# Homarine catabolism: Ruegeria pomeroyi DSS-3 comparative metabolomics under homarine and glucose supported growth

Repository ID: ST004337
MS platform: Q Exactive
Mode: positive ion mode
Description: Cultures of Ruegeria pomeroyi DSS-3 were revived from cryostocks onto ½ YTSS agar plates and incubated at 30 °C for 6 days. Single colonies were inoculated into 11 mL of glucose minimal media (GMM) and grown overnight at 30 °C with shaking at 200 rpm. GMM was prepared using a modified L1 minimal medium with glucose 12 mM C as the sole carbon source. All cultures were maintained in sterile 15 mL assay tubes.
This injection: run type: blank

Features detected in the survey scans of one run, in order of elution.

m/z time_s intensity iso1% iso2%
169.1223 1446 2.6e4 - -
104.9082 1446 2.3e4 - -
223.9866 1446 2.3e4 - -
183.0284 1446 1.9e4 - -
238.0349 1447 2.6e4 - -
108.0447 1447 2.2e4 - -
112.1124 1448 1.9e4 - -
96.0241 1448 1.9e4 - -
232.1135 1448 1.8e4 - -
111.0556 1449 1.3e5 - -
140.9715 1449 2.1e4 - -
113.0600 1449 2.0e4 - -
123.0749 1449 1.8e4 - -
281.9208 1449 1.8e4 - -
188.9417 1449 1.7e4 - -
219.9708 1449 1.6e4 - -
171.1240 1449 1.4e4 - -
137.0822 1450 1.3e5 - -
104.0903 1450 6.8e4 - -
125.0823 1450 6.0e4 - -
61.0514 1450 2.4e4 - -
141.0140 1450 1.8e4 - -
139.1118 1450 1.6e4 - -
157.0609 1450 1.5e4 - -
140.0681 1450 1.5e4 - -
199.1694 1451 2.4e4 - -
144.0655 1451 2.2e4 - -
169.1449 1451 2.0e4 - -
172.0967 1451 1.7e4 - -
159.0764 1451 1.7e4 - -
164.1362 1451 1.6e4 - -
164.9300 1452 2.2e4 - -
122.9700 1452 1.9e4 - -
144.0430 1452 1.7e4 - -
130.0612 1453 1.0e5 - -
213.0772 1453 2.6e4 - -
257.9676 1453 2.3e4 - -
89.0796 1453 2.1e4 - -
180.9395 1453 2.0e4 - -
107.0859 1453 2.0e4 - -
122.5473 1453 2.0e4 - -
128.0194 1454 2.5e4 - -
181.1220 1454 1.6e4 - -
156.1019 1455 1.6e4 - -
125.0446 1455 1.5e4 - -
95.0443 1456 3.1e4 - -
178.1086 1457 3.2e4 - -
225.0206 1457 3.0e4 - -
118.1058 1457 2.6e4 - -
304.2480 1457 2.6e4 - -
154.0611 1457 2.5e4 - -
143.0927 1457 2.5e4 - -
180.1243 1457 2.2e4 - -
152.1182 1457 2.2e4 - -
185.1034 1457 2.1e4 - -
126.0413 1457 1.6e4 - -
112.0872 1458 1.6e5 - -
105.0662 1458 9.8e4 - -
98.0605 1458 6.8e4 - -
167.1066 1458 2.8e4 - -
157.1084 1458 2.4e4 - -
148.0869 1458 2.2e4 - -
122.0449 1458 2.1e4 - -
153.0658 1458 1.8e4 - -
176.1028 1458 1.8e4 - -
198.0082 1458 1.7e4 - -
86.0844 1459 1.5e5 - -
118.0351 1459 1.0e5 - -
157.0972 1459 2.8e4 - -
206.9340 1459 2.2e4 - -
171.0877 1459 2.1e4 - -
97.0080 1459 2.1e4 - -
70.0407 1459 2.0e4 - -
196.9670 1459 1.9e4 - -
200.0341 1460 2.3e4 - -
199.9962 1460 1.9e4 - -
222.1124 1460 1.9e4 - -
123.9208 1460 1.7e4 - -
176.0921 1460 1.5e4 - -
123.0918 1460 1.9e4 - -
134.0713 1460 1.8e4 - -
143.1009 1460 1.7e4 - -
97.0514 1460 1.6e4 - -
173.0809 1462 2.3e4 - -
187.9780 1462 2.0e4 - -
173.0007 1462 1.9e4 - -
82.0144 1462 1.3e5 - -
143.0483 1462 1.1e5 - -
225.2073 1462 2.8e4 - -
127.0753 1462 2.7e4 - -
150.0662 1462 2.4e4 - -
60.0815 1462 2.3e4 - -
183.1015 1462 2.2e4 - -
157.1223 1462 2.2e4 - -
311.9449 1462 2.1e4 - -
226.1800 1462 2.1e4 - -
117.0296 1462 1.9e4 - -
215.9732 1462 1.7e4 - -
247.9831 1463 2.3e4 - -
125.0904 1463 2.1e4 - -
129.0911 1464 2.7e4 - -
120.0327 1464 2.4e4 - -
240.1423 1464 2.3e4 - -
135.1017 1464 2.3e4 - -
273.1267 1464 2.3e4 - -
142.0861 1464 1.5e4 - -
136.9498 1465 6.0e4 - -
123.0073 1465 3.8e4 - -
123.1000 1465 3.0e4 - -
94.5463 1465 2.5e4 - -
300.9653 1465 2.3e4 - -
185.1173 1465 1.9e4 - -
203.9933 1465 1.9e4 - -
154.0611 1466 3.5e4 - -
183.0876 1466 2.8e4 - -
158.0150 1466 2.4e4 - -
135.0665 1466 1.9e4 - -
168.9460 1467 2.0e4 - -
244.9343 1467 2.0e4 - -
143.0484 1468 9.9e4 - -
195.0877 1468 3.0e4 - -
108.0811 1468 2.9e4 - -
164.0818 1468 2.6e4 - -
206.1026 1468 1.4e4 - -
219.9708 1469 2.7e4 - -
146.0811 1469 2.3e4 - -
197.1034 1469 2.2e4 - -
244.1908 1469 2.0e4 - -
136.0454 1469 1.6e4 - -
403.9376 1470 2.3e4 - -
172.1161 1470 1.9e4 - -
200.0340 1471 3.2e4 - -
113.0600 1471 2.7e4 - -
158.1288 1471 1.8e4 - -
86.0736 1471 1.5e4 - -
158.1539 1472 2.9e4 - -
374.9032 1472 2.4e4 - -
257.9674 1472 2.4e4 - -
123.9213 1472 1.7e4 - -
180.1242 1473 2.4e4 - -
144.1382 1473 2.2e4 - -
172.0967 1473 2.1e4 - -
183.1015 1474 2.6e4 - -
188.9416 1475 2.5e4 - -
77.0394 1475 4.5e4 - -
139.0502 1475 2.4e4 - -
157.0859 1475 2.3e4 - -
119.0360 1475 2.3e4 - -
70.0407 1475 2.2e4 - -
154.0862 1475 1.7e4 - -
86.0844 1476 1.6e5 - -
144.1020 1476 2.6e4 - -
143.0442 1476 2.0e4 - -
247.9603 1477 2.7e4 - -
253.9649 1477 2.6e4 - -
274.9438 1477 2.5e4 - -
86.0733 1477 2.3e4 - -
142.9480 1477 2.1e4 - -
165.0508 1477 1.8e4 - -
71.0498 1477 1.7e4 - -
174.1125 1479 2.9e4 - -
167.1066 1479 2.9e4 - -
95.0444 1479 2.4e4 - -
232.1138 1479 1.8e4 - -
112.0954 1480 3.2e4 - -
169.1448 1480 3.1e4 - -
165.0770 1480 3.0e4 - -
97.0513 1480 2.7e4 - -
97.0652 1480 2.6e4 - -
173.0008 1480 2.6e4 - -
137.0710 1480 2.4e4 - -
146.0812 1480 2.4e4 - -
161.9988 1480 2.4e4 - -
240.1425 1480 2.1e4 - -
327.9437 1480 1.8e4 - -
141.0770 1481 6.2e4 - -
171.1240 1481 3.3e4 - -
185.1033 1481 2.8e4 - -
120.0787 1481 2.8e4 - -
213.0773 1481 2.6e4 - -
187.9779 1481 2.5e4 - -
199.0060 1481 2.3e4 - -
113.0792 1481 2.2e4 - -
96.0812 1481 2.2e4 - -
143.0302 1481 2.2e4 - -
121.0761 1481 1.9e4 - -
157.9795 1481 1.7e4 - -
197.9717 1481 1.7e4 - -
77.0394 1482 5.5e4 - -
219.9889 1482 2.0e4 - -
277.0981 1482 2.0e4 - -
123.9686 1482 1.8e4 - -
152.1182 1483 3.4e4 - -
247.9832 1483 2.7e4 - -
168.9460 1483 2.6e4 - -
453.9024 1483 2.5e4 - -
281.9206 1483 2.5e4 - -
392.2874 1483 2.4e4 - -
158.0810 1483 2.4e4 - -
225.0206 1483 2.2e4 - -
